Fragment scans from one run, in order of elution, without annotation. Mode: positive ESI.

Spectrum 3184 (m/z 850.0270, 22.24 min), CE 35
mz: [794.662]
intensity: [10000]

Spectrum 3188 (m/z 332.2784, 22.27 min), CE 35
mz: [222.964,247.244,256.218,275.724,286.069,290.948,292.102,304.027,313.799,315.151]
intensity: [735,411,1593,1029,1229,6182,681,876,10000,964]

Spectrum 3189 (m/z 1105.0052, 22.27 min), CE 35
mz: [1021.799]
intensity: [10000]

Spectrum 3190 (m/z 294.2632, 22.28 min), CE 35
mz: [249.059,275.953]
intensity: [10000,492]

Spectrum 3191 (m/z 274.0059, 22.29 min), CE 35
mz: [109.059,122.972,135.072,138.987,143.014,147.152,148.933,177.065,186.890,189.084,190.100,191.230,192.853,215.064,217.255,226.115,228.154,230.088,230.753,232.855,256.271,257.220]
intensity: [737,1613,1285,1866,1785,3069,3027,3367,1459,1561,2346,967,1274,3030,1576,900,1635,1835,1066,10000,3235,1644]

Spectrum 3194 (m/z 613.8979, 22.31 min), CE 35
mz: [477.784,545.888,570.868,572.998,595.471,596.169,596.851]
intensity: [2135,3342,4231,3391,10000,3577,4932]

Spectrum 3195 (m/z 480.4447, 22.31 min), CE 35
mz: [188.813,228.955,304.178,371.088,408.867,420.294,421.932,433.997,435.376,436.865,456.846,461.890,463.099]
intensity: [2266,3057,2683,3623,1298,4175,1993,6523,7622,2402,1715,10000,8667]

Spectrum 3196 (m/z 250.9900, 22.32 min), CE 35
mz: [117.034,209.202,210.062,219.154,232.994]
intensity: [489,468,432,423,10000]

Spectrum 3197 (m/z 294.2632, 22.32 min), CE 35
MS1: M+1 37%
mz: [249.019,252.845,276.064]
intensity: [10000,596,469]

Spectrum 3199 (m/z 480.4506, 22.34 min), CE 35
mz: [246.200,334.248,383.721,392.086,400.727,420.755,433.719,436.100,450.746,454.870,461.853,463.423]
intensity: [5889,1670,4153,3574,1381,5493,3127,1669,5386,5298,10000,5254]

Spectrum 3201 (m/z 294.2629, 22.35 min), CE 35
mz: [249.041,276.064]
intensity: [10000,531]

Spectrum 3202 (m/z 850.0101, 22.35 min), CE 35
mz: [769.937,803.366,831.895]
intensity: [4219,10000,3286]

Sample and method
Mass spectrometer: LTQ-FT (Thermo Fisher Scientific)
Run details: blank injection
Study: LC-MS analysis of parsley
Repository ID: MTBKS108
